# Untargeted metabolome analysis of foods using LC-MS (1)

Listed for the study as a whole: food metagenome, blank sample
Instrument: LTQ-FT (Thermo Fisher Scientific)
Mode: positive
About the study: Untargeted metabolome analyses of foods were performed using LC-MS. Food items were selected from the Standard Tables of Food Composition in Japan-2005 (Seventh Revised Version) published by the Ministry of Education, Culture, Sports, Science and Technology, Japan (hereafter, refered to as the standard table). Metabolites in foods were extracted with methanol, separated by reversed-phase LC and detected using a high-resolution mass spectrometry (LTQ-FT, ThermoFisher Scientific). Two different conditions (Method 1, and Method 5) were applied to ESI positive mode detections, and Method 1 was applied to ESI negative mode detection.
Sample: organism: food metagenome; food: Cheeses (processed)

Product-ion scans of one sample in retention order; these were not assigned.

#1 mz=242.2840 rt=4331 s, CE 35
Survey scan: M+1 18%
mz,intensity
84.9009,100
179.1603,61
71.0446,27
186.0506,19
82.8812,16
99.1117,11

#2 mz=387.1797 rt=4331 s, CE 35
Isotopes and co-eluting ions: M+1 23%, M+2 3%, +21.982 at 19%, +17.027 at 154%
mz,intensity
282.0580,100
281.0421,89
263.9091,66
126.9732,55
262.8699,40
370.0754,37
234.0308,24
266.1359,24
265.1370,23
118.9927,22
367.3338,17
232.8405,17
246.1075,15
246.9525,11
128.0300,11
371.0601,10
244.9645,9
215.9536,9
145.0087,9
366.2637,7
156.8898,5
136.8688,5
223.0044,4
248.2463,4
325.2471,4
256.9656,4
258.8237,4
214.8759,3

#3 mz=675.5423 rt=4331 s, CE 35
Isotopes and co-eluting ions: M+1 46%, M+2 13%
mz,intensity
657.4108,100
545.6417,14
391.0842,9
459.4933,9
561.4410,8
278.7589,8
558.7344,8
406.4584,8
321.3266,7
600.5279,5
458.2265,5
618.4891,5
387.4791,5
483.3933,4
534.2802,4
643.2286,4
598.7141,4
637.0748,3
660.1185,3
341.4214,3

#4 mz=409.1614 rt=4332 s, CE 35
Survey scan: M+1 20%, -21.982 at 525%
mz,intensity
289.2193,100
379.2533,30
391.2799,27
321.1864,10
305.3495,6
294.8893,5
137.0081,5
372.9003,4
269.1432,4
285.1411,4
345.3112,4
348.4112,4
135.0514,4
337.0070,3
363.2489,3
306.2498,2
358.8766,2
341.8823,2
370.0743,2
313.0515,2

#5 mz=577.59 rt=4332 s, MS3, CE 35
mz,intensity
265.2773,100
239.0801,46
247.2453,15
237.2937,13
503.5331,7
266.4688,6
233.1663,5
291.3939,4
192.8274,3
321.6299,3
217.2299,3
195.0407,3
180.9885,3
305.1153,2
323.4537,2

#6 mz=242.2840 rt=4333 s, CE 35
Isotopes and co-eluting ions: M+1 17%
mz,intensity
84.9534,100
70.9250,24
224.1126,13
200.0916,12
205.9417,6
208.7879,3

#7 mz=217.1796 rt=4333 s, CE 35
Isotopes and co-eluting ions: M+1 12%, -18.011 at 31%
mz,intensity
199.0275,100
173.1773,4
155.1035,2

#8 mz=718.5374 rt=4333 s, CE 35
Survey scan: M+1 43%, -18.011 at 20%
mz,intensity
577.4884,100

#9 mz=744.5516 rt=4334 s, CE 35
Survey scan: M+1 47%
mz,intensity
603.5659,100

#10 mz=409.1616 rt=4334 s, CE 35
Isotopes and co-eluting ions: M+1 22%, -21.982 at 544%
mz,intensity
289.1127,100
391.1615,42
390.4165,18
379.3549,16
351.2320,9
290.2381,9
341.2982,8
339.8033,7
237.1787,7
349.2715,7
251.0279,6
400.3220,6
131.9374,5
243.3042,5
235.0851,4
268.2662,4
245.2602,4
137.1567,4
247.2243,4
350.1056,3
201.1580,3
271.2418,3
280.9837,2
373.2800,2
246.1519,2

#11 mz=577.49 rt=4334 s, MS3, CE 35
mz,intensity
265.3344,100
247.0400,24
239.0039,22
503.6165,16
214.8890,13
297.3312,12
191.2199,12
237.3307,10
294.3933,10
321.1501,10
485.2967,6
339.4529,5
225.2821,5
313.3242,4
315.4913,4
165.1333,4
219.2515,4
267.2599,4
233.4812,4
521.4296,3
220.9202,3
311.3771,3

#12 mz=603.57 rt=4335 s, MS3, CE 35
mz,intensity
265.3346,100
247.2145,53
339.1611,34
529.6116,24
431.6140,14
343.3244,9
243.3892,7
305.1459,7
173.8554,7
547.6860,6
321.2871,4

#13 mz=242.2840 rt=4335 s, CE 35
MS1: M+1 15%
mz,intensity
84.9603,100
74.0420,9
182.1335,7
122.0689,5
224.2371,4

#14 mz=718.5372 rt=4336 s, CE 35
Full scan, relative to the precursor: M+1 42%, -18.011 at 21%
mz,intensity
577.5582,100
576.6646,8

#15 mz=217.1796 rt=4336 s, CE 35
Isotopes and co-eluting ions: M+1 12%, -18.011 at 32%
mz,intensity
199.0660,100
154.9879,8
173.0600,8
160.9898,5
104.9415,4
171.0241,4
129.9354,3
189.0587,3
141.0092,2
124.9850,2

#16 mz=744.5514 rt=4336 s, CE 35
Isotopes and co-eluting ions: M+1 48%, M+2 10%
mz,intensity
603.5554,100

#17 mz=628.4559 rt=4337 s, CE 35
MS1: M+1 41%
mz,intensity
242.2658,100
589.0652,20
551.3185,11
611.3122,9
618.9896,6
406.8619,6
484.8888,6
616.9337,5
610.2179,5
556.5186,5
523.1055,5
603.4686,4
412.3213,4
567.0751,4
475.3616,4
370.1945,3
226.9988,3
355.3058,3
380.2566,3
281.2466,2
609.3918,2
299.2416,2
547.3099,2

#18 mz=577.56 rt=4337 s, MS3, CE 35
mz,intensity
265.2769,100
239.1120,24
321.5897,22
503.4971,16
217.7832,13
205.3021,12
193.2066,11
247.2908,9
341.1160,8

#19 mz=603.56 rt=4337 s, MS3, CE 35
mz,intensity
265.2492,100
321.2800,70
547.9035,38
247.1614,17
359.4283,16
339.5004,16
215.1996,14
157.5572,13
337.3373,6

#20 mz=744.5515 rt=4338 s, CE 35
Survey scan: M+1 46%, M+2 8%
mz,intensity
603.5120,100

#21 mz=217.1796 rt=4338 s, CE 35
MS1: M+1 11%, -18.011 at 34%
mz,intensity
199.2185,100
173.0125,18
94.8623,7
120.0581,6
189.9590,6
111.0392,6
155.1997,5
189.1336,5
135.1745,5
186.0558,3
172.0139,3
161.1022,3
170.8803,3
147.1814,2

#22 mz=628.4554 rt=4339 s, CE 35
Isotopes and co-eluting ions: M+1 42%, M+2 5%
mz,intensity
523.1055,100
475.2332,73
522.3242,66
582.2742,52
603.1722,42
485.1662,40
610.1000,35
426.7723,34
415.2046,32
618.9984,28
589.4649,25
443.3678,24
468.3143,22
482.1090,22
611.4581,22
541.0676,20
537.9916,17
538.9609,12
393.3804,10
580.9168,8

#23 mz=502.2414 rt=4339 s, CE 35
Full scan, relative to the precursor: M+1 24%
mz,intensity
387.1325,100
281.1240,13
361.4225,8
419.2654,7
441.7696,5
459.1928,5
484.4330,5
492.7968,4
315.2337,3
485.4338,3
445.3820,3
267.1365,3
229.9169,2
218.1979,2
493.4560,2
321.1241,2

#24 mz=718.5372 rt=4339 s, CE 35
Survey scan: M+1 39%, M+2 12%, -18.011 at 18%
mz,intensity
577.5626,100
578.5263,67

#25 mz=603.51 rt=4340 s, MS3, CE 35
mz,intensity
265.2267,100
321.3522,46
529.6176,29
339.4520,22
247.4884,17
175.2090,10
505.5648,10
285.2703,10
303.2333,9
576.8710,4
511.6356,4
209.3672,3
230.0278,3
191.0514,3

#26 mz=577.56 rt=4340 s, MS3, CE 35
mz,intensity
265.3283,100
247.2775,37
239.0565,23
320.9764,17
503.7311,13
457.1512,10
313.4912,10
207.2424,8
483.1809,3
267.5206,3

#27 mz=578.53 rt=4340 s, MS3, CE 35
mz,intensity
265.3656,100
239.1386,31
503.5627,22
266.4614,22
303.3895,14
264.7321,8
341.1337,7
323.2432,6
468.5994,5
239.9218,3
247.2827,3
165.1832,3
321.5048,2

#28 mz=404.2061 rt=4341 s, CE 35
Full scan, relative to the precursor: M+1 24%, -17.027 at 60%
mz,intensity
387.0620,100
355.1734,3
337.3196,3

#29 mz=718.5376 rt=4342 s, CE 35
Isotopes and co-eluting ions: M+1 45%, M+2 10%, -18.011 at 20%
mz,intensity
577.5576,100
578.6083,71

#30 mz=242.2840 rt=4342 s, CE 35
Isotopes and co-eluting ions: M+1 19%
mz,intensity
84.9712,100
71.0228,37
224.9733,24
86.0448,23
215.1025,20
99.0320,10
207.0587,9
200.9746,8
187.1414,5
197.0542,3
226.2424,3
165.0197,2
172.2066,2

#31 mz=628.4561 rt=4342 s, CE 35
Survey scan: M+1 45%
mz,intensity
242.2624,100
589.3585,14
475.3362,8
584.6598,5
610.0231,5
523.7991,5
414.9053,5
522.4551,4
611.4434,4
579.6132,4
603.0274,3
366.3180,3
454.8398,3
355.3144,2
588.7119,2
511.3586,2
540.5424,2

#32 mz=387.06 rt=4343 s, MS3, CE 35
mz,intensity
262.9586,100
280.9086,96
233.1210,44
265.2368,28
245.0342,25
127.0302,25
368.5757,18
203.0318,15
118.9868,12
369.3744,10
144.9822,10
215.3738,8
143.2669,4
137.1440,4
185.2391,2
301.4699,2

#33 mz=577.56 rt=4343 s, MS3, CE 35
mz,intensity
265.3249,100
239.2636,46
247.3098,34
541.4615,17
321.3616,12
503.4024,10
297.5404,9
237.1829,8
311.1549,8
209.0813,6
521.5842,6

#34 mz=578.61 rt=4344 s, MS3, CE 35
mz,intensity
266.2397,100
265.4237,69
504.5394,68
503.7530,37
522.4750,35
239.1261,35
291.0376,35
357.3027,25
248.4693,25
247.2781,18
238.2233,18
321.0117,18
304.3583,18
240.0403,15
303.3065,14
388.6058,10
179.0647,8
466.1945,8
205.9301,7

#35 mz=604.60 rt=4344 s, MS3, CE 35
mz,intensity
265.2800,100
339.4260,45
247.2959,32
323.4694,32
340.6018,14
530.7775,11
266.3814,11
512.9315,10
201.2728,8
321.5471,6
322.4089,4

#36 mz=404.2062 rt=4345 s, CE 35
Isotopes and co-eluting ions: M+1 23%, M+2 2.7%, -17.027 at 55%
mz,intensity
387.0535,100
355.1559,8

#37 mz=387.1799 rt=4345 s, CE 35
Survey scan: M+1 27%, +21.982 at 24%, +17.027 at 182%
mz,intensity
281.1740,100
263.0520,71
369.2823,34
265.1954,21
127.0376,21
233.0665,19
245.0887,18
144.9026,11
119.0177,10
368.1397,9
337.2810,4
378.0593,4
203.0894,4
340.7544,4
355.0412,3
371.4344,3
185.1324,3
223.1736,3
172.8976,3
350.8693,3
137.0713,3
221.1403,2
315.2591,2
305.2814,2
295.0831,2
330.9826,2

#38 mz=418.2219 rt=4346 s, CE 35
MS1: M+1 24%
mz,intensity
387.0912,100
281.1473,7
369.2621,4
266.9349,3

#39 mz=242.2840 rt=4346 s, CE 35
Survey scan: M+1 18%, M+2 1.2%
mz,intensity
225.1417,100
84.9960,79
215.1290,27
199.0325,17
85.9057,13
207.1191,7
234.0402,6
222.8618,5
164.9472,5
226.1937,4
197.0503,3

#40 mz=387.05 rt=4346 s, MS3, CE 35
mz,intensity
281.1382,100
263.0701,70
265.0940,23
137.0042,22
368.4438,18
244.8554,14
233.2817,14
126.9153,12
202.8053,8
230.2679,8
245.4588,5
145.0322,5
223.1865,4
119.1901,4
235.9951,4
251.0303,3

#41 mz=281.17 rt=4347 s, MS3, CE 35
mz,intensity
263.0009,100
97.0097,20
126.8232,13
245.3956,9
141.8266,8
118.8619,8
144.8282,7

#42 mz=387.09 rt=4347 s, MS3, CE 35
mz,intensity
281.1498,100
262.9298,60
127.0093,23
265.1432,21
232.8852,19
244.8690,15
118.9315,14
144.9284,11
214.6161,6
368.9458,5
213.9557,3
137.0547,3
223.1514,2

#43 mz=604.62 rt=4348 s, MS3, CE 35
mz,intensity
265.3827,100
214.8563,38

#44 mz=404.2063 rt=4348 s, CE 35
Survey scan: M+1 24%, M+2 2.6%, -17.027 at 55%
mz,intensity
387.0172,100
355.2535,13
373.1857,3

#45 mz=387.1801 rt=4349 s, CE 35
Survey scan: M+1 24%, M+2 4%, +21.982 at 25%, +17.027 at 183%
mz,intensity
281.0984,100
262.9357,67
369.3408,36
118.9641,21
265.2013,21
245.0210,14
126.9435,13
232.9879,12
136.8896,7
215.0606,5
338.0607,4
370.3374,4
366.7181,4
145.0363,3
299.0819,3
337.2419,3
282.7798,3
377.1455,3
325.2064,3
181.0447,2
351.3336,2
258.7571,2

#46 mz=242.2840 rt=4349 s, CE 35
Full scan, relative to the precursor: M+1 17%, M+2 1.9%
mz,intensity
84.9314,100
225.1327,39
70.8878,33
165.1849,15
196.8377,13
85.9514,12
226.1645,12
98.9361,10
213.1408,7
173.0479,6
82.9288,6
170.9749,5
200.2078,4
207.0874,3
147.0302,3
126.9995,3
187.2159,2

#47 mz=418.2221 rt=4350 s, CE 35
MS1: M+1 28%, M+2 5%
mz,intensity
387.1940,100
369.2691,7
280.9602,5
267.0460,3

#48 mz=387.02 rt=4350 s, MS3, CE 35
mz,intensity
281.0113,100
265.2820,50
233.0242,37
263.0349,32
341.2187,28
244.7954,24
369.2116,20
202.4030,11
245.7290,10
172.6960,5
330.1963,5

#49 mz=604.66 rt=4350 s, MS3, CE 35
mz,intensity
266.3777,100
322.3177,84
265.4020,84
530.6146,81
321.0730,62
548.2986,55
339.1900,46
340.2625,44
374.2197,28
318.4021,25
244.2954,16
208.7368,9

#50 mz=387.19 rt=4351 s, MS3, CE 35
mz,intensity
281.1534,100
262.9846,48
265.1659,38
233.0768,38
126.8769,21
369.1721,15
119.1507,10
223.2426,9
144.8509,9
203.1336,6
136.8879,6
245.1049,5
185.0907,4
157.0971,2
251.0414,2

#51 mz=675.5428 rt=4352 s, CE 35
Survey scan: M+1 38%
mz,intensity
643.4628,100
657.6940,92
639.3818,29
443.3120,22
617.3152,21
609.0056,20
571.9998,11
365.2217,7
281.0747,6
